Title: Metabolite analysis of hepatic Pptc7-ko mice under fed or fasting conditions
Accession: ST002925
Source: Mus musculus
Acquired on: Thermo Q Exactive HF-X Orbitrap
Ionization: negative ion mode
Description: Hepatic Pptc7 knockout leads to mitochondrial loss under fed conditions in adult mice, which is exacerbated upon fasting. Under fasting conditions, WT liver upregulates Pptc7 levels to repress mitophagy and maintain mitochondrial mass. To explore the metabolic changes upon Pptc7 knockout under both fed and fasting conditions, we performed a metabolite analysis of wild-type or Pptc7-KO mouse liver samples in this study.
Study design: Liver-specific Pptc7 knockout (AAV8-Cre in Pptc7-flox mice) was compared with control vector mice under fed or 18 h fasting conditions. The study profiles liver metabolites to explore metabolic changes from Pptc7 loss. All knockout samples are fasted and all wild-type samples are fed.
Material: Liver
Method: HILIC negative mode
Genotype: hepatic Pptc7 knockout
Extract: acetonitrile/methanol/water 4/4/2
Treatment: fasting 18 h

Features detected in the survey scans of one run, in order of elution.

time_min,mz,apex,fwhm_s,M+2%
10.15,124.7165,5.6e5,5,-
10.16,119.9750,2.6e6,4,-
10.16,473.1010,1.3e6,3,-
10.16,661.1043,8.7e5,2,-
10.16,337.0776,7.3e5,4,-
10.16,433.1128,6.2e5,4,-
10.16,253.0562,5.8e5,12,-
10.17,411.0746,2.0e6,3,8
10.17,431.5862,1.1e6,3,-
10.17,508.1285,1.1e6,6,-
10.17,155.0452,9.5e5,22,-
10.17,231.9918,6.3e5,2,-
10.18,133.0133,1.6e6,5,-
10.18,103.0026,1.5e6,2,-
10.18,308.0983,7.0e5,4,-
10.19,131.0340,2.3e6,10,-
10.19,136.8906,2.2e6,5,-
10.19,158.9382,2.2e6,23,-
10.19,161.9127,1.6e6,4,-
10.19,101.0234,1.6e6,4,-
10.19,264.0406,1.1e6,5,-
10.19,433.0565,1.0e6,5,-
10.19,116.0707,4.1e6,25,-
10.19,114.0550,3.6e6,24,-
10.19,130.0863,1.3e6,33,-
10.20,594.0619,1.5e6,3,-
10.20,365.1351,1.1e6,4,-
10.20,285.7469,1.0e6,3,-
10.20,286.3692,7.4e5,3,-
10.20,154.8759,7.3e5,3,-
10.20,135.8937,7.1e5,5,-
10.20,141.1229,5.2e5,6,-
10.21,368.0629,1.5e6,5,-
10.21,135.9700,1.2e6,29,-
10.21,241.0115,1.2e6,3,-
10.21,135.9441,9.1e5,7,-
10.21,117.9277,7.6e5,24,-
10.21,140.9076,7.3e5,6,-
10.21,573.1259,6.1e5,3,-
10.23,142.0193,2.1e6,31,-
10.23,201.0248,1.8e6,27,-
10.23,446.1097,1.3e6,4,-
10.23,114.9353,8.0e5,26,-
10.23,459.5999,7.0e5,3,-
10.24,254.0151,2.8e6,21,-
10.24,375.9496,1.2e6,8,13
10.24,558.0642,1.2e6,3,-
10.24,236.0043,9.0e5,20,-
10.24,378.1040,6.9e5,4,-
10.24,540.0537,6.0e5,4,-
10.24,127.0002,5.6e5,26,-
10.24,223.0195,5.3e5,27,-
10.25,424.5790,4.1e6,4,-
10.25,208.9844,1.3e6,6,-
10.27,142.9976,5.8e5,7,-
10.29,193.0347,4.7e6,8,-
10.29,116.0244,1.3e6,10,-
10.29,91.0291,1.1e6,18,-
10.29,119.0531,8.7e5,2,-
10.30,68.0131,8.2e5,99,-
10.30,245.1139,8.0e5,5,-
10.30,168.9804,7.6e5,3,-
10.30,130.9563,5.5e5,26,-
10.30,217.9796,5.3e5,5,-
10.31,196.0537,3.8e6,7,-
10.31,99.0441,3.0e6,5,-
10.31,140.9853,5.6e5,5,-
10.32,331.5549,1.5e6,3,-
10.32,71.0127,1.3e6,5,-
10.32,173.0923,1.3e6,5,-
10.32,115.0027,9.5e5,5,-
10.32,260.9705,7.1e5,3,-
10.33,216.0872,2.8e6,3,-
10.33,272.8830,2.4e6,16,-
10.33,200.0533,2.1e6,5,-
10.33,267.0719,1.9e6,5,-
10.33,686.0992,1.9e6,4,8
10.33,376.1359,1.7e6,5,-
10.33,133.0133,1.7e6,6,-
10.33,265.0828,1.4e6,4,-
10.33,115.0390,1.2e6,5,-
10.33,127.0503,8.2e5,5,-
10.33,502.6363,7.1e5,3,-
10.33,273.8829,6.2e5,13,-
10.33,259.0909,5.3e5,5,-
10.34,74.0236,4.3e6,5,-
10.34,292.0160,2.2e6,6,9
10.34,136.0064,1.5e6,5,-
10.35,130.0863,1.1e6,8,-
10.35,369.9933,5.4e5,7,-
10.35,203.0280,6.4e5,5,-
10.36,280.0284,1.4e6,13,-
10.37,295.9200,8.1e5,18,-
10.37,232.0822,7.0e5,4,-
10.37,131.0452,5.3e5,4,-
10.37,393.9039,5.3e5,8,-
10.39,170.0426,1.9e6,4,-
10.39,145.0497,1.3e6,6,-
10.39,167.9309,1.1e6,7,-
10.39,184.0275,1.1e6,4,-
